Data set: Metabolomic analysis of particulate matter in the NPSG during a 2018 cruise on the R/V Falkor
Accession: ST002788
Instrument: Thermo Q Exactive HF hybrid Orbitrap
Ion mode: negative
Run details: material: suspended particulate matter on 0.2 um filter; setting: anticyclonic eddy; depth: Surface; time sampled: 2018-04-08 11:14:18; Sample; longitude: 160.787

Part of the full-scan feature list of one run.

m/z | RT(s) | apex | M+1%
132.983 | 652 | 1.5e6 | -
61.001 | 656 | 8.1e5 | -
353.150 | 657 | 2.5e6 | -
248.973 | 659 | 3.2e7 | 2
346.872 | 659 | 8.0e5 | -
348.870 | 659 | 6.1e5 | -
60.983 | 661 | 1.1e6 | -
90.970 | 662 | 1.4e6 | -
132.056 | 669 | 7.7e5 | -
60.983 | 670 | 8.7e5 | -
74.993 | 676 | 5.6e6 | -
61.987 | 676 | 1.9e6 | -
132.983 | 680 | 1.4e6 | -
132.056 | 680 | 1.0e6 | -
109.040 | 680 | 9.3e5 | -
106.040 | 681 | 4.2e6 | -
107.035 | 681 | 1.4e6 | -
83.024 | 681 | 1.1e6 | -
60.983 | 681 | 9.5e5 | -
121.043 | 684 | 2.6e6 | 4
147.029 | 685 | 1.2e6 | 7
117.018 | 686 | 9.3e5 | -
75.993 | 689 | 7.9e5 | -
61.002 | 697 | 5.9e5 | -
60.983 | 701 | 9.9e5 | -
132.983 | 704 | 1.4e6 | -
106.040 | 706 | 3.7e6 | -
83.024 | 707 | 1.2e6 | -
90.970 | 708 | 1.3e6 | -
61.987 | 713 | 1.7e6 | -
61.001 | 715 | 9.6e5 | -
60.870 | 716 | 5.9e5 | -
90.970 | 718 | 1.3e6 | -
96.969 | 721 | 9.4e5 | -
60.983 | 722 | 1.0e6 | -
61.001 | 723 | 7.9e5 | -
132.983 | 724 | 1.3e6 | -
103.003 | 725 | 8.0e5 | -
60.983 | 729 | 8.9e5 | -
106.040 | 735 | 9.9e6 | 5
107.035 | 735 | 3.0e6 | -
83.024 | 735 | 2.8e6 | -
109.040 | 735 | 2.8e6 | -
132.056 | 735 | 1.7e6 | -
91.029 | 735 | 1.5e6 | -
145.051 | 735 | 1.5e6 | -
68.013 | 735 | 1.2e6 | -
65.013 | 735 | 1.0e6 | -
82.029 | 735 | 9.2e5 | -
92.024 | 735 | 9.1e5 | -
148.051 | 735 | 8.8e5 | -
136.051 | 735 | 8.3e5 | -
134.035 | 735 | 7.8e5 | -
120.056 | 735 | 7.8e5 | -
122.035 | 735 | 7.3e5 | -
105.045 | 735 | 7.0e5 | -
131.035 | 735 | 6.7e5 | -
157.051 | 735 | 6.7e5 | -
121.051 | 735 | 6.7e5 | -
66.009 | 735 | 6.4e5 | -
82.040 | 735 | 6.1e5 | -
132.983 | 736 | 1.4e6 | -
60.967 | 738 | 6.6e5 | -
90.970 | 740 | 1.5e6 | -
60.983 | 742 | 1.0e6 | -
83.024 | 745 | 1.9e6 | -
145.051 | 745 | 1.0e6 | -
92.024 | 745 | 7.1e5 | -
136.051 | 745 | 6.9e5 | -
65.013 | 745 | 6.8e5 | -
68.013 | 745 | 6.2e5 | -
82.029 | 745 | 6.1e5 | -
62.996 | 755 | 6.0e6 | -
60.983 | 756 | 9.7e5 | -
96.969 | 758 | 1.0e6 | -
106.040 | 759 | 4.0e6 | -
83.024 | 759 | 1.3e6 | -
132.056 | 759 | 8.0e5 | -
65.013 | 759 | 6.6e5 | -
145.051 | 759 | 6.1e5 | -
90.970 | 765 | 1.5e6 | -
61.001 | 767 | 7.5e5 | -
171.991 | 773 | 1.5e6 | -
60.967 | 773 | 6.5e5 | -
118.941 | 773 | 1.6e6 | -
137.940 | 774 | 1.1e6 | -
140.976 | 777 | 1.2e6 | -
292.895 | 778 | 2.9e6 | -
96.714 | 778 | 1.3e6 | -
390.863 | 778 | 7.3e5 | -
505.856 | 778 | 6.5e5 | -
106.040 | 779 | 5.1e6 | -
176.997 | 779 | 3.4e6 | -
96.976 | 779 | 2.9e6 | -
79.956 | 780 | 8.6e6 | -
95.983 | 780 | 7.5e5 | -
434.814 | 780 | 6.5e5 | -
96.959 | 781 | 1.8e9 | 0
194.927 | 781 | 2.6e8 | 0
97.958 | 781 | 1.4e7 | -
195.926 | 781 | 4.4e6 | -
330.842 | 781 | 3.5e6 | -
97.963 | 781 | 3.1e6 | -
412.832 | 781 | 1.9e6 | -
97.205 | 781 | 1.7e6 | -
96.714 | 781 | 1.7e6 | -
532.768 | 781 | 1.1e6 | 33
510.799 | 781 | 7.4e5 | -
314.865 | 782 | 2.9e7 | 14
216.909 | 782 | 4.5e6 | -
176.916 | 782 | 2.7e6 | -
318.857 | 782 | 7.3e5 | -
317.861 | 782 | 6.8e5 | -
95.951 | 783 | 7.2e5 | -
96.908 | 784 | 1.5e6 | -
414.828 | 784 | 7.2e5 | -
97.009 | 785 | 1.3e6 | -
81.952 | 785 | 7.2e5 | -
61.017 | 785 | 6.6e5 | -
96.888 | 785 | 6.1e5 | -
97.047 | 788 | 5.9e5 | -
106.040 | 789 | 6.2e6 | -
176.997 | 789 | 3.2e6 | -
107.035 | 789 | 1.9e6 | -
83.024 | 789 | 1.2e6 | -
174.937 | 791 | 1.1e6 | -
98.966 | 791 | 6.6e5 | -
96.714 | 793 | 1.2e6 | -
61.001 | 793 | 1.0e6 | -
98.966 | 793 | 6.9e5 | -
61.987 | 794 | 2.6e6 | -
60.983 | 796 | 1.1e6 | -
216.897 | 800 | 5.5e6 | 15
232.874 | 802 | 7.4e5 | -
218.894 | 804 | 9.5e5 | -
61.001 | 805 | 1.1e6 | -
61.115 | 808 | 7.3e5 | -
60.869 | 808 | 6.7e5 | -
106.040 | 810 | 8.4e6 | 4
107.035 | 810 | 3.1e6 | -
91.029 | 810 | 1.4e6 | -
132.056 | 810 | 1.3e6 | -
176.997 | 810 | 1.1e6 | -
145.051 | 810 | 9.9e5 | -
120.056 | 810 | 8.7e5 | -
105.045 | 810 | 8.0e5 | -
130.040 | 810 | 6.9e5 | -
121.051 | 810 | 6.0e5 | -
97.964 | 812 | 9.2e5 | -
138.937 | 813 | 9.1e5 | -
60.983 | 814 | 1.1e6 | -
60.870 | 815 | 6.7e5 | -
106.040 | 816 | 7.5e6 | -
83.024 | 816 | 2.5e6 | -
107.035 | 816 | 2.3e6 | -
109.040 | 816 | 2.0e6 | -
68.013 | 816 | 1.0e6 | -
145.051 | 816 | 1.0e6 | -
92.024 | 816 | 8.7e5 | -
65.013 | 816 | 8.1e5 | -
148.051 | 816 | 7.2e5 | -
122.035 | 816 | 7.0e5 | -
82.029 | 816 | 6.9e5 | -
131.035 | 816 | 6.5e5 | -
136.939 | 817 | 7.1e6 | -
152.917 | 817 | 1.1e6 | -
118.941 | 820 | 1.4e6 | -
61.001 | 826 | 9.8e5 | -
106.040 | 833 | 4.0e6 | -
96.969 | 833 | 1.3e6 | -
60.983 | 838 | 1.0e6 | -
106.040 | 846 | 5.2e6 | -
130.040 | 846 | 6.1e5 | -
60.967 | 851 | 7.2e5 | -
61.001 | 858 | 7.8e5 | -
60.983 | 861 | 1.0e6 | -
61.001 | 864 | 7.1e5 | -
60.983 | 870 | 9.3e5 | -
106.040 | 871 | 5.3e6 | -
145.051 | 871 | 8.0e5 | -
145.051 | 882 | 6.8e5 | -
60.983 | 887 | 9.2e5 | -
90.970 | 889 | 1.7e6 | -
60.983 | 891 | 9.8e5 | -
60.870 | 892 | 6.0e5 | -
94.979 | 893 | 1.9e6 | -
60.967 | 894 | 7.3e5 | -
94.979 | 898 | 1.8e6 | -
61.017 | 898 | 6.2e5 | -
106.040 | 905 | 4.3e6 | -
66.009 | 905 | 6.4e5 | -
94.979 | 913 | 1.8e6 | -
61.001 | 913 | 1.1e6 | -
61.002 | 916 | 7.7e5 | -
60.983 | 921 | 1.0e6 | -
132.983 | 923 | 1.1e6 | -
82.029 | 928 | 6.1e5 | -
145.051 | 936 | 7.0e5 | -
68.013 | 936 | 6.3e5 | -
65.013 | 936 | 6.0e5 | -
60.983 | 942 | 1.0e6 | -
61.001 | 942 | 8.2e5 | -
131.035 | 942 | 6.4e5 | -
105.045 | 942 | 6.0e5 | -
106.040 | 943 | 5.4e6 | 6
107.035 | 943 | 2.0e6 | -
116.927 | 943 | 1.4e6 | -
91.029 | 943 | 9.4e5 | -
120.056 | 943 | 6.0e5 | -
156.012 | 945 | 1.5e6 | -
212.075 | 947 | 1.0e7 | -
214.070 | 949 | 6.3e5 | -
145.051 | 950 | 7.1e5 | -
60.983 | 952 | 1.0e6 | -
83.024 | 953 | 1.8e6 | -
132.983 | 954 | 1.1e6 | -
94.979 | 956 | 1.7e6 | -
60.870 | 956 | 6.4e5 | -
60.983 | 964 | 9.1e5 | -
94.979 | 967 | 1.7e6 | -
75.993 | 967 | 7.1e5 | -
60.983 | 968 | 8.8e5 | -
83.024 | 970 | 1.9e6 | -
68.013 | 970 | 7.4e5 | -
61.001 | 974 | 7.8e5 | -
94.979 | 975 | 1.6e6 | -
60.967 | 976 | 8.3e5 | -
60.983 | 976 | 9.4e5 | -
145.051 | 983 | 7.5e5 | -
96.959 | 987 | 2.5e6 | -
94.979 | 988 | 1.7e6 | -
66.009 | 988 | 6.2e5 | -
60.983 | 992 | 9.7e5 | -
107.035 | 993 | 1.7e6 | -
106.040 | 995 | 8.0e6 | -
109.040 | 995 | 2.8e6 | 4
107.035 | 995 | 2.7e6 | -
83.024 | 995 | 2.5e6 | -
96.959 | 995 | 1.6e6 | -
145.051 | 995 | 1.3e6 | -
68.013 | 995 | 1.1e6 | -
148.051 | 995 | 9.4e5 | -
136.051 | 995 | 8.6e5 | -
92.024 | 995 | 8.5e5 | -
122.035 | 995 | 8.0e5 | -
105.045 | 995 | 7.9e5 | -
134.035 | 995 | 7.1e5 | -
163.062 | 995 | 6.7e5 | -
120.056 | 995 | 6.5e5 | -
94.979 | 997 | 1.6e6 | -
60.983 | 999 | 9.7e5 | -
94.979 | 1010 | 1.5e6 | -
96.969 | 1015 | 5.9e5 | -
61.001 | 1016 | 9.3e5 | -
131.035 | 1025 | 7.8e5 | -
130.040 | 1025 | 5.9e5 | -
60.967 | 1031 | 7.4e5 | -
94.979 | 1035 | 1.7e6 | -
60.983 | 1035 | 1.0e6 | -
60.870 | 1035 | 6.3e5 | -
122.035 | 1041 | 7.0e5 | -
60.967 | 1045 | 6.5e5 | -
83.024 | 1046 | 2.7e6 | -
65.013 | 1046 | 9.4e5 | -
136.051 | 1046 | 9.2e5 | -
82.029 | 1046 | 7.7e5 | -
66.009 | 1046 | 6.3e5 | -
61.001 | 1049 | 1.1e6 | -
94.979 | 1053 | 1.5e6 | -
109.040 | 1055 | 2.1e6 | -
68.013 | 1055 | 9.0e5 | -
92.024 | 1055 | 7.7e5 | -
82.029 | 1055 | 7.5e5 | -
106.040 | 1058 | 8.0e6 | -
132.056 | 1058 | 1.7e6 | -
122.035 | 1058 | 8.1e5 | -
105.045 | 1058 | 7.5e5 | -
130.040 | 1058 | 6.6e5 | -
131.035 | 1058 | 6.6e5 | -
118.040 | 1058 | 6.4e5 | -
134.035 | 1058 | 6.1e5 | -
132.983 | 1059 | 1.1e6 | -
94.979 | 1061 | 1.5e6 | -
60.983 | 1061 | 9.9e5 | -
107.035 | 1067 | 1.7e6 | -
68.013 | 1069 | 8.0e5 | -
65.013 | 1069 | 6.2e5 | -
107.035 | 1070 | 1.4e6 | -
60.967 | 1070 | 7.3e5 | -
60.983 | 1073 | 1.1e6 | -
60.967 | 1076 | 6.2e5 | -
61.001 | 1077 | 8.3e5 | -
60.983 | 1078 | 1.1e6 | -
94.979 | 1087 | 1.4e6 | -
61.017 | 1090 | 6.7e5 | -
60.870 | 1092 | 5.9e5 | -
60.983 | 1099 | 1.1e6 | -
60.967 | 1099 | 6.3e5 | -
106.040 | 1103 | 1.1e7 | 5
83.024 | 1103 | 4.7e6 | -
109.040 | 1103 | 4.4e6 | 5
107.035 | 1103 | 3.8e6 | -
68.013 | 1103 | 2.2e6 | -
132.056 | 1103 | 2.0e6 | 12
91.029 | 1103 | 2.0e6 | -
145.051 | 1103 | 1.9e6 | -
65.013 | 1103 | 1.9e6 | -
92.024 | 1103 | 1.5e6 | -
136.051 | 1103 | 1.5e6 | -
66.009 | 1103 | 1.4e6 | -
82.029 | 1103 | 1.3e6 | -
148.051 | 1103 | 1.3e6 | -
122.035 | 1103 | 1.3e6 | -
134.035 | 1103 | 1.2e6 | -
65.997 | 1103 | 1.0e6 | -
131.035 | 1103 | 1.0e6 | -
121.051 | 1103 | 1.0e6 | -
163.062 | 1103 | 9.8e5 | -
107.024 | 1103 | 9.3e5 | -
110.035 | 1103 | 9.2e5 | -
120.056 | 1103 | 8.9e5 | -
108.019 | 1103 | 8.8e5 | -
81.045 | 1103 | 8.7e5 | -
95.024 | 1103 | 8.5e5 | -
82.040 | 1103 | 8.4e5 | -
133.051 | 1103 | 8.0e5 | -
105.045 | 1103 | 7.5e5 | -
86.024 | 1103 | 7.0e5 | -
98.024 | 1103 | 6.9e5 | -
93.008 | 1103 | 6.7e5 | -
175.062 | 1103 | 6.3e5 | -
125.035 | 1103 | 6.2e5 | -
159.067 | 1103 | 6.1e5 | -
150.066 | 1103 | 6.1e5 | -
124.051 | 1103 | 6.0e5 | -
157.051 | 1103 | 6.0e5 | -
130.040 | 1103 | 6.0e5 | -
123.055 | 1103 | 6.0e5 | -
121.040 | 1103 | 5.9e5 | -
60.983 | 1106 | 1.1e6 | -
60.869 | 1107 | 7.1e5 | -
61.001 | 1109 | 1.0e6 | -
74.993 | 1112 | 5.4e6 | -
145.051 | 1112 | 1.5e6 | -
132.983 | 1112 | 1.1e6 | -
66.009 | 1112 | 9.0e5 | -
134.035 | 1112 | 7.7e5 | -
118.040 | 1112 | 6.4e5 | -
107.024 | 1112 | 6.3e5 | -
60.967 | 1118 | 5.9e5 | -
61.017 | 1119 | 7.0e5 | -
132.983 | 1121 | 1.1e6 | -
60.983 | 1124 | 6.8e5 | -
94.979 | 1126 | 1.3e6 | -
132.983 | 1132 | 1.0e6 | -
107.035 | 1133 | 3.0e6 | -
109.040 | 1133 | 2.8e6 | -
83.024 | 1133 | 2.7e6 | -
145.051 | 1133 | 1.4e6 | -
68.013 | 1133 | 1.2e6 | -
65.013 | 1133 | 1.1e6 | -
122.035 | 1133 | 9.0e5 | -
163.062 | 1133 | 8.7e5 | -
136.051 | 1133 | 8.3e5 | -
131.035 | 1133 | 6.6e5 | -
94.979 | 1135 | 1.3e6 | -
61.000 | 1135 | 1.1e6 | -
60.869 | 1140 | 6.0e5 | -
94.979 | 1143 | 1.4e6 | -
76.990 | 1145 | 8.6e5 | -
60.983 | 1146 | 1.1e6 | -
61.001 | 1146 | 6.1e5 | -
60.983 | 1149 | 1.1e6 | -
131.035 | 1149 | 6.8e5 | -
94.979 | 1155 | 1.3e6 | -
94.979 | 1160 | 1.2e6 | -
60.983 | 1161 | 9.9e5 | -
94.979 | 1167 | 1.3e6 | -
60.967 | 1168 | 5.9e5 | -
60.983 | 1172 | 1.1e6 | -
61.002 | 1173 | 8.1e5 | -
83.024 | 1173 | 3.1e6 | -
109.040 | 1173 | 2.9e6 | -
107.024 | 1173 | 6.9e5 | -
60.983 | 1178 | 9.7e5 | -
94.979 | 1186 | 1.4e6 | -
136.051 | 1187 | 8.6e5 | -
109.040 | 1188 | 1.9e6 | -
132.056 | 1188 | 1.7e6 | -
131.035 | 1188 | 8.0e5 | -
130.040 | 1188 | 7.2e5 | -
94.979 | 1193 | 1.3e6 | -
100.984 | 1193 | 7.3e5 | -
90.970 | 1194 | 2.6e6 | -
213.078 | 1199 | 1.3e6 | -
109.040 | 1201 | 2.3e6 | -
100.984 | 1213 | 9.3e5 | -
60.983 | 1215 | 9.8e5 | -
100.984 | 1217 | 9.4e5 | -
61.001 | 1219 | 8.6e5 | -
